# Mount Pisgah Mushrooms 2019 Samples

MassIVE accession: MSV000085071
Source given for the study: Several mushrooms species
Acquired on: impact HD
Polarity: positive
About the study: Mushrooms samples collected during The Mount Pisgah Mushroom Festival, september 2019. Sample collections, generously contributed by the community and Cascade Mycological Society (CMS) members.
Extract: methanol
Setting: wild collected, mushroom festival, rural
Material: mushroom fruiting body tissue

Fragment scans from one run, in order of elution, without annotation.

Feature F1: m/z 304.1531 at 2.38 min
33-100%: 146.0360 188.0503
8-33%: 72.0486 86.0652 143.0936 159.0689 189.0536 205.0793
0-8%: 84.0502 129.0757

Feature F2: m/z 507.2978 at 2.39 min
33-100%: 114.0280 131.0563 149.0686
8-33%: 86.0301 129.0774 227.1211 245.1337 263.1449 489.2869 507.2978

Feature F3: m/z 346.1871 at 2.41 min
33-100%: 86.0660 129.0766 187.0876
8-33%: 72.0486 84.0502 127.0607 142.0624 169.0764 201.1054 212.0734

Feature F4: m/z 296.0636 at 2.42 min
33-100%: 208.0176 251.0396
8-33%: 176.9973 236.0148 252.0437
0-8%: 120.0548 193.0296 220.9918 223.0429 237.0194

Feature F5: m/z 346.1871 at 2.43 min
33-100%: 142.0621 187.0872
8-33%: 70.0333 72.0484 86.0662 127.0612 141.0775 169.0762 201.1039 212.0737

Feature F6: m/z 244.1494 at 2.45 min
33-100%: 140.0828 158.0951 226.1380 244.1494
8-33%: 86.0663 95.0564 227.1408
0-8%: 97.0727 122.0699 159.0981

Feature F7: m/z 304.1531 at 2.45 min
33-100%: 146.0361 188.0506
8-33%: 72.0485 159.0691 189.0536 205.0784
0-8%: 118.0380 136.0368 144.0568 170.0381

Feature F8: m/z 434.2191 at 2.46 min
33-100%: 136.0369 184.1130 345.1570
8-33%: 129.0772 149.0727 166.1006 185.1164 192.0821 227.1213 302.1480

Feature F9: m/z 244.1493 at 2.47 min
33-100%: 140.0826 158.0949 226.1378 244.1497
8-33%: 86.0666 95.0566
0-8%: 84.0140 123.0544 159.0987 227.1411

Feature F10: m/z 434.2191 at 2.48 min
33-100%: 136.0371 184.1127 345.1566
8-33%: 127.0073 129.0772 149.0727 166.1008 185.1157 192.0814 227.1218

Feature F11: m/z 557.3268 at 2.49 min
33-100%: 70.0326 129.0767 169.1113 187.0872 197.1093
8-33%: 86.0661 110.0449 116.0436 201.1042 240.1182

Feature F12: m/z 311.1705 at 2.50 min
33-100%: 127.0471 267.1422
8-33%: 123.0545 139.0482 249.1304 268.1443 311.1707
0-8%: 95.0565 153.0291 231.1187

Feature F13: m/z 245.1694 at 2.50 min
33-100%: 140.0829 158.0951 226.1378
8-33%: 86.0663 95.0564 159.0979 227.1413
0-8%: 97.0727 141.0858 200.1206

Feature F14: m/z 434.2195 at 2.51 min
33-100%: 136.0369 184.1127 345.1567
8-33%: 86.0662 127.0072 129.0773 149.0729 166.1013 192.0821 227.1219

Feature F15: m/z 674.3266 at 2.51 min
33-100%: 129.0770 161.0692 231.0807 357.2033 671.3704 674.3270
8-33%: 169.1131 244.1129 311.1594 672.3575

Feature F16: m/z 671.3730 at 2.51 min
33-100%: 129.0771 161.0701 169.0748 231.0791
8-33%: 84.0501 86.0664 185.0752 282.1695 316.1388 357.2027

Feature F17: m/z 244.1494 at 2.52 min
33-100%: 140.0827 158.0947 226.1376 244.1496
8-33%: 95.0562
0-8%: 97.0722 123.0540 159.0977 200.1204 227.1412

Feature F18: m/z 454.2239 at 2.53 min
33-100%: 302.1489 454.2243
8-33%: 136.0371 284.1368 303.1518
0-8%: 121.0750 149.0728 184.1128 285.1405 320.1610

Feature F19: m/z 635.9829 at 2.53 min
33-100%: 116.0434 129.0771
8-33%: 84.0503 244.1496 635.9833
0-8%: 114.0275 130.0811 227.1220 228.1530 338.1713

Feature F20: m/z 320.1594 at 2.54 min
33-100%: 136.0370 320.1603
8-33%: 302.1486
0-8%: 119.0089 137.0394 149.0728 174.0569 258.1197 284.1369 303.1516

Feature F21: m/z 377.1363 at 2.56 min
33-100%: 243.0714 377.1360
8-33%: 172.0653 244.0741
0-8%: 120.0540 173.0692 198.0472 200.0612 216.0591 359.1251

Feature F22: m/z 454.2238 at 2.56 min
33-100%: 276.1315 320.1602
8-33%: 136.0369 277.1344 321.1627 452.2073
0-8%: 129.0768 137.0212 258.1202 302.1489

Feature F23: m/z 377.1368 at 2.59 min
33-100%: 243.0715 377.1368
8-33%: 172.0657 244.0745
0-8%: 198.0469 200.0626 216.0591 359.1249

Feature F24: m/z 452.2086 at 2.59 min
33-100%: 276.1316 320.1602
8-33%: 136.0371 277.1347 321.1627 452.2082
0-8%: 137.0215 184.1129 258.1194 322.1659

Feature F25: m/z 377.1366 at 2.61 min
33-100%: 243.0715
8-33%: 172.0657 244.0742 377.1364
0-8%: 120.0544 173.0690 198.0467 200.0631 216.0591 359.1255

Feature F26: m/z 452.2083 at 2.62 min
33-100%: 276.1316 320.1603
8-33%: 136.0370 277.1344 321.1627 452.2078
0-8%: 123.0543 137.0215 137.0393 258.1200

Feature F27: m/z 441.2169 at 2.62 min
33-100%: 164.0850 230.1215 357.1710
8-33%: 86.0661 196.1142 212.1099 244.0802 358.1746 387.1824 405.1944

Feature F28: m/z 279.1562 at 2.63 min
33-100%: 86.0661 120.0545
8-33%: 166.0644 262.1290
0-8%: 69.0371 87.0697 103.0256 121.0575 234.1330 263.1326

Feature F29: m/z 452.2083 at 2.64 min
33-100%: 318.1445 320.1602
8-33%: 136.0367 276.1318 300.1336 319.1467 321.1607
0-8%: 129.0770 277.1352 452.2107

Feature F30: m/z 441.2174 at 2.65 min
33-100%: 86.0664 129.0763 164.0843 169.1121 212.1102 230.1207 357.1707
8-33%: 120.0542 358.1759 405.1927

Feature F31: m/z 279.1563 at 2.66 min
33-100%: 86.0662 120.0544
8-33%: 69.0374 166.0643
0-8%: 87.0696 103.0260 121.0575

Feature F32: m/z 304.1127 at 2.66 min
33-100%: 144.0776 250.1064
8-33%: 84.0501 118.0597 136.0371 145.0802 172.0290 183.0624 227.1024 241.0999

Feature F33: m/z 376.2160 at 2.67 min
33-100%: 86.0296 114.0280 131.0561 215.1207 245.1335
8-33%: 197.1089 226.1019 227.1213 243.0717 357.2032

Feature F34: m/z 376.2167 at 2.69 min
33-100%: 86.0664 131.0561 136.0374 197.1087 215.1204 243.0729
8-33%: 86.0297 114.0284 116.0440 245.1330

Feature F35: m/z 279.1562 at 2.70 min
33-100%: 120.0543
8-33%: 84.0138 86.0663 121.0581 136.0375 152.0143 166.0641
0-8%: 103.0268 134.9876 186.0742

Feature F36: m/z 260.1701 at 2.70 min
33-100%: 84.9980 136.0369
8-33%: 201.0923 260.1707
0-8%: 86.0012 99.0522 109.0737 127.0851 144.0772 244.1391

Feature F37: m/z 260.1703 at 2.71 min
33-100%: 84.9980 136.0372
8-33%: 144.0780 201.0925 260.1702
0-8%: 86.0020 99.0519 118.0379 119.0095 146.0364

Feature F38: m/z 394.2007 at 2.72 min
33-100%: 262.1516
8-33%: 136.0372 263.1538
0-8%: 70.0331 86.0666 120.0545 127.0860 129.0763 166.0648 394.2004

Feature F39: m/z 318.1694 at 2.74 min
33-100%: 86.0662 137.0212 146.0362 188.0505
8-33%: 136.0372 159.0692 189.0539 205.0786 302.1480
0-8%: 144.0569

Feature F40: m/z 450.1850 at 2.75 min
33-100%: 99.0264 130.0245 145.0368 177.0119 199.0521
8-33%: 84.0140 153.0433 177.9965 181.0404 195.0242

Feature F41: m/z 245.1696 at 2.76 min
33-100%: 72.0486 86.0663 105.0418 146.0936
8-33%: 209.1099
0-8%: 87.0697 95.0569 103.0256 140.0824 141.0776

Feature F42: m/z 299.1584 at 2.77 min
33-100%: 209.1101
8-33%: 140.0829 158.0950 166.1008 184.1128 210.1131 227.1218
0-8%: 95.0566 123.0544 196.1139

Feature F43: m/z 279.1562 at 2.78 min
33-100%: 86.0663 120.0547 136.0362
8-33%: 105.0419 107.0589 110.0455 149.0358 163.0146 166.0640 173.0600

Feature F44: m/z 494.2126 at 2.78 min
33-100%: 110.0442 120.0547 129.0769 136.0376 162.0001 209.1102 227.1221 345.1369 355.1198 358.1776

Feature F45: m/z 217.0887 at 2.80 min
33-100%: 83.0188 111.0167 155.0475 173.0596
8-33%: 99.0161 101.0312 113.0326 118.0388 127.0493 136.0370

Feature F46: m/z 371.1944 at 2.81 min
33-100%: 209.1099
8-33%: 86.0658 140.0826 158.0948 166.1010 184.1131 196.1139 210.1133 227.1214 239.1225

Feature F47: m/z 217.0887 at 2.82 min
33-100%: 83.0188 111.0166 155.0470 173.0590
8-33%: 99.0147 101.0317 113.0325 127.0495
0-8%: 118.0381 156.0496

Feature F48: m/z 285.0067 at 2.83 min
33-100%: 92.0201 108.0166 155.9886
8-33%: 129.9910
0-8%: 65.0059 93.0240 105.0423 109.0195 110.0351 156.9931

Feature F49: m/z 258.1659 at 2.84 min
33-100%: 140.0828 158.0949 226.1377
8-33%: 95.0563 227.1410 258.1663
0-8%: 84.9985 97.0721 107.0578 123.0542

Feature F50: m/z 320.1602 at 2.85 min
33-100%: 136.0370 302.1483 320.1603
8-33%: 137.0215 275.1606 284.1370
0-8%: 149.0723 174.0563 188.0494 303.1515

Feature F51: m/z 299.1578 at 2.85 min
33-100%: 209.1097
8-33%: 95.0561 136.0372 136.9992 140.0826 158.0944 166.1008 184.1134 196.1138 227.1213

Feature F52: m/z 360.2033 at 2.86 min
33-100%: 86.0656 136.0372 136.9995 201.1042
8-33%: 110.0426 120.0543 141.0785 156.0807 170.0385 209.1121

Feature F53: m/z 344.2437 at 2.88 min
33-100%: 86.0662 185.1447
8-33%: 72.0488 132.0771 136.0367 209.1099 213.1425 231.1534 270.1914 308.2104

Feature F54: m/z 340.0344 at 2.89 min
33-100%: 294.0263 312.0385
8-33%: 86.0665 136.0363 137.0219 183.0922 266.0313 313.0418 340.0344
0-8%: 185.1450

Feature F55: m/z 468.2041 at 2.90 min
33-100%: 336.1561
8-33%: 152.0336 256.1044 274.1161 292.1277 300.1331 318.1448 337.1588
0-8%: 123.0544 319.1470

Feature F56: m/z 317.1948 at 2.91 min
33-100%: 158.0948
8-33%: 86.0659 98.0676 136.0368 143.0929 146.0937 209.1106 228.0965 270.1564 299.0988

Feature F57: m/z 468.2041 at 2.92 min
33-100%: 292.1277 336.1559
8-33%: 123.0545 152.0336 256.1044 274.1160 300.1330 318.1449 337.1591
0-8%: 293.1310

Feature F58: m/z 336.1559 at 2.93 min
33-100%: 136.0371 148.0382 204.1050
8-33%: 120.0545 152.0339 284.1370 302.1492 334.1765
0-8%: 137.0383 256.1048

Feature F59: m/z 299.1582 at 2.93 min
33-100%: 209.1095
8-33%: 140.0827 158.0951 166.1002 178.1016 184.1121 196.1132 210.1126 227.1217
0-8%: 239.1224

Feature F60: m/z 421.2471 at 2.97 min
33-100%: 164.0850 212.1099 230.1220 337.2012 348.2068
8-33%: 86.0658 136.0365 194.0973 272.1351 385.2231

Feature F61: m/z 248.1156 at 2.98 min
33-100%: 159.0612
8-33%: 88.9758 109.0734
0-8%: 67.0221 97.0726 104.9727 122.0012 127.0862 160.0636 161.0763

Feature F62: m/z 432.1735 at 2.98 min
33-100%: 155.0659 173.0781 182.0791 185.0177 200.0911 213.0145 231.0264 285.1130
8-33%: 125.0700 177.0117

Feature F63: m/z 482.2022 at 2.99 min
33-100%: 276.1317 320.1607
8-33%: 136.0371 277.1346 310.1677 318.1454 321.1629 328.1793 482.1993
0-8%: 329.1826

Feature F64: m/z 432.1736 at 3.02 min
33-100%: 159.0425 216.1050
8-33%: 115.0115 123.0909 162.0001 187.0944 217.1087 430.2354
0-8%: 115.9896 143.9882

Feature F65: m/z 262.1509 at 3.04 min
33-100%: 136.0370
8-33%: 176.0849 262.1512
0-8%: 86.0663 119.0087 127.0844 137.0392 147.0965 194.0981 218.1232

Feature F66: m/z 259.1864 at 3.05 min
33-100%: 86.0663 136.0369 146.0941
0-8%: 87.0692 93.0420 95.0564 119.0587 124.9769 137.0294 225.9935

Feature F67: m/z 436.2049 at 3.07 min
33-100%: 130.0247 161.9995
8-33%: 115.9896 143.0655 143.9875 159.0616 161.0772 187.0951 272.1173 290.1300

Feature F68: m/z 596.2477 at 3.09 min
33-100%: 159.0616 208.0420 238.0543 512.2012
8-33%: 130.0246 179.0277 243.0717 256.0661 274.0780 287.1285

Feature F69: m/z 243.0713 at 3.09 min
33-100%: 172.0655 198.0470 243.0716
8-33%: 105.0414 130.0397 145.0521 170.0490 200.0629 216.0585 241.1533

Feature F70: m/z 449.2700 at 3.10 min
33-100%: 86.0658 120.0548 136.0373 429.1971
8-33%: 70.0333 191.0980 219.0965 263.1237 430.1989 432.2335

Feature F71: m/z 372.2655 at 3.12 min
33-100%: 156.1155 174.1276 372.2653
8-33%: 132.0404 157.1195 202.1249 216.1409 314.2203 337.0228
0-8%: 136.9986

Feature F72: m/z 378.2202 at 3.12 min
33-100%: 159.0613 161.0762 378.2187
8-33%: 84.0146 105.0410 120.0545 121.9994 127.0864 136.0373 342.1952

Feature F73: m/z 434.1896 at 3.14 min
33-100%: 159.0614
8-33%: 127.0865 160.0649 162.0001 179.0282 202.1060 287.1298 359.1538 378.0525
0-8%: 99.0517

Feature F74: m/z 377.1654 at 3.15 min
33-100%: 159.0613
8-33%: 84.0140 122.0007 127.0861 188.0171
0-8%: 109.0738 130.0249 142.0081 160.0642 161.0574

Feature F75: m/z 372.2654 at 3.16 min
33-100%: 86.0655 156.0793 156.1149 159.0612 174.1268 201.1046 202.1240 314.2214 370.1970 372.2647

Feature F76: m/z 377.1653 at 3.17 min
33-100%: 159.0613
8-33%: 84.0147 122.0009 127.0850 136.0376 160.0646
0-8%: 105.0419 109.0735 142.0094 161.0583

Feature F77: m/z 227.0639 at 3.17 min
33-100%: 167.0385 185.0504
8-33%: 140.0250 168.0414
0-8%: 186.0539 195.0349 213.0476 227.0642

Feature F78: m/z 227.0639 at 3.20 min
33-100%: 167.0386 185.0507
8-33%: 140.0255 168.0409
0-8%: 186.0542 195.0358 227.0636

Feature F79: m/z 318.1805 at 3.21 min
33-100%: 136.0370
8-33%: 105.0427
0-8%: 95.0570 103.0251 107.0220 137.0392 169.1118 187.1016 229.0810 302.1937

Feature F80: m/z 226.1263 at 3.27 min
33-100%: 180.1174
8-33%: 82.0346 110.0323 181.1206 226.1264
0-8%: 99.0514 122.0340 124.0500 152.1207 162.1058

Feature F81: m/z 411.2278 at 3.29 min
33-100%: 136.0370 234.1179 278.1477 324.0150 349.2243 409.2121 411.2263
8-33%: 339.0381 350.2289 409.1673

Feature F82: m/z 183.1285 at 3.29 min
33-100%: 91.0245 93.0407 95.0561 119.0594
8-33%: 67.0214 81.0387 105.0166 105.0418 109.0740 137.0718

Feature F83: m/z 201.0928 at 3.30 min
33-100%: 95.0567
8-33%: 67.0213 81.0391 91.0247 93.0404 109.0734 119.0592 137.0720
0-8%: 77.0077 117.0420

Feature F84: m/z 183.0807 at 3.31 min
33-100%: 91.0241 93.0405 95.0564 119.0590
8-33%: 67.0222 79.0223 81.0391 105.0423 109.0741 137.0706

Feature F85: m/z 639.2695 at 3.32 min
33-100%: 239.0432 257.0553 273.0864 275.0678 423.1622 437.0441 439.1575 455.1919
8-33%: 129.0767 255.0747

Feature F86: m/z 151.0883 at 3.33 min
33-100%: 79.0230 91.0245 105.0418 107.0579
8-33%: 77.0068 81.0390 93.0405 95.0200 105.0169 133.0757

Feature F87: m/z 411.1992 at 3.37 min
33-100%: 136.9986 349.2253 409.2127
8-33%: 279.0364 331.2124 350.2255 391.2010
0-8%: 170.1333 264.0118 408.2851

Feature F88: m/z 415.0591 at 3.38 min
33-100%: 136.9993
8-33%: 136.0368 138.0015 279.0343 281.0302
0-8%: 169.1128 236.0134 327.0429 341.0580 355.0363

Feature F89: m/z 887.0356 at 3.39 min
33-100%: 129.0761 169.0761 746.4462 746.9476 887.0369
8-33%: 254.1731 282.1675 415.2277 747.4507 885.4688

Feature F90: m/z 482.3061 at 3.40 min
33-100%: 136.0374 438.2798 482.3067
8-33%: 120.0558 209.1104 273.0960 439.2840 479.2682 480.1850 480.2936

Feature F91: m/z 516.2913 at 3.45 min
33-100%: 472.2650 473.2689 516.2936
8-33%: 136.0371
0-8%: 120.0543 194.0987 454.2526 474.2762 487.0239 514.2736

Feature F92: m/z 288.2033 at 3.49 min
33-100%: 84.9981
8-33%: 144.0776 229.0794 229.1260 288.2036
0-8%: 105.0420 109.0734 136.0378 145.0787 187.1283

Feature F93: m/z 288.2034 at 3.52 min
33-100%: 84.9981
8-33%: 89.0121 105.0421 144.0774 288.2042
0-8%: 86.0012 127.0059 136.0368 145.0786 229.1268

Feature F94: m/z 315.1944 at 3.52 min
33-100%: 105.0421 315.1949
8-33%: 103.0265 136.0376 201.1173 211.1268 313.0206
0-8%: 174.0694 214.1404 239.0149

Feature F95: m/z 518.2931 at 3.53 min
33-100%: 136.0372 486.2658
8-33%: 315.1820 487.2691 518.2958
0-8%: 137.0389 276.1303 297.1703 333.1935 348.2077

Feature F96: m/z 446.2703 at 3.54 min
33-100%: 446.2703
8-33%: 136.0369
0-8%: 105.0415 125.0693 137.0373 162.0549 258.1557 275.1856 293.1960 444.2488

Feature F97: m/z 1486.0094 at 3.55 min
33-100%: 1486.0107
0-8%: 1420.4851 1429.4524 1472.0037 1472.4960 1476.5101 1477.0018 1477.5029 1478.0133 1478.5068

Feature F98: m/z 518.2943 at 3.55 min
33-100%: 136.0369
8-33%: 315.1838 486.2664 487.2684 515.2806 518.2952
0-8%: 137.0354 333.1984 348.2082 516.2936

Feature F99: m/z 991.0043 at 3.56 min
33-100%: 86.0666 136.0510
8-33%: 102.0265 104.0249 187.0525 946.9890 947.3262 947.6577 947.9954 991.0024

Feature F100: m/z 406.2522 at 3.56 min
33-100%: 404.2718
8-33%: 105.0426 120.0550 136.0376 159.0618 330.1953 331.1987 348.2101 403.2611 406.2547

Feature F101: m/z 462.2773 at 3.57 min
33-100%: 444.2688 462.2799
8-33%: 136.0368 445.2729
0-8%: 312.1727 330.1959 331.1986 348.2078 426.2578 446.2748

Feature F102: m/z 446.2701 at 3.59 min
33-100%: 446.2703
8-33%: 136.0371
0-8%: 109.0732 137.0392 151.0880 162.0551 220.1158 262.1505 293.1971 402.2430

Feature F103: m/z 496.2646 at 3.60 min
33-100%: 478.2541 496.2649
8-33%: 479.2573
0-8%: 103.0264 107.0211 131.0237 330.1957 348.2076 349.2092 480.2590

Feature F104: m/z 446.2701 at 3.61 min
33-100%: 446.2695
8-33%: 136.0368 235.1131
0-8%: 137.0392 151.0882 162.0548 236.1162 402.2428 443.2492 444.2515

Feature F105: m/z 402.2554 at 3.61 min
33-100%: 187.1026 400.2504 402.2563
8-33%: 105.0417 136.0373 354.2456
0-8%: 156.1152 188.1057 285.1542 399.2263

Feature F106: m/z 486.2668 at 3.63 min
33-100%: 136.0372
8-33%: 440.2713
0-8%: 137.0226 137.0395 297.1713 370.1928 441.2748 483.2898 484.2610 486.2658

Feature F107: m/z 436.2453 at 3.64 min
33-100%: 436.2453
8-33%: 89.0120
0-8%: 90.0150 110.0443 136.0368 156.0540 194.0974 208.1150 392.2796 434.2262

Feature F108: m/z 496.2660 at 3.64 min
33-100%: 354.2433 371.0280 494.2494 496.2635
8-33%: 105.0418 136.0370 136.9976 187.1042 478.2576 494.3102

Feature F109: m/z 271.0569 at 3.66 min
33-100%: 167.0385 195.0358 225.0483 243.0602
8-33%: 169.0538 185.0506 244.0635
0-8%: 197.0516 213.0465 253.0455

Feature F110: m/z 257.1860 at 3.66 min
33-100%: 105.0419 257.1856
8-33%: 106.0448 153.1153 187.1026
0-8%: 79.0238 83.0303 103.0264 124.0144 166.1259

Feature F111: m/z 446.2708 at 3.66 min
33-100%: 136.0373
8-33%: 151.0884 443.2490 444.2538 446.2704
0-8%: 105.0416 137.0395 293.1987 425.2388 428.2581

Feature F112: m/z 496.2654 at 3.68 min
33-100%: 496.2651
8-33%: 348.2072 371.0315 478.2542 494.2851
0-8%: 136.9979 349.2087 452.2928 454.2867 479.2569

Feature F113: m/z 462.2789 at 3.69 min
33-100%: 462.2788
8-33%: 136.0370 444.2688
0-8%: 105.0426 152.0346 168.0547 330.1947 348.2059 445.2699 460.2886

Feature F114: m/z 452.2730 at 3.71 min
33-100%: 452.2736
8-33%: 105.0417
0-8%: 106.0453 330.1953 348.2061 432.3044 450.3155

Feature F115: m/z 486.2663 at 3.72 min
33-100%: 136.0370
8-33%: 105.0417 137.0204 137.0394 284.1509 297.1727 483.2852 484.2898 486.2598
0-8%: 133.0775

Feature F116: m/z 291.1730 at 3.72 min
33-100%: 105.0413 291.1720
8-33%: 79.0228 91.0257 95.0190 106.0431 119.0594 133.0728 136.0367 171.0940

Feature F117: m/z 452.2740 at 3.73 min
33-100%: 452.2740
8-33%: 105.0418
0-8%: 106.0454 110.0439 136.0364 156.0538 330.1946 406.2997 450.2583 450.3157

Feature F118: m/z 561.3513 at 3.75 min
33-100%: 561.3503
8-33%: 348.2072 559.3355
0-8%: 136.0368 330.1966 349.2096 428.2574 515.3447 516.3434 558.3336
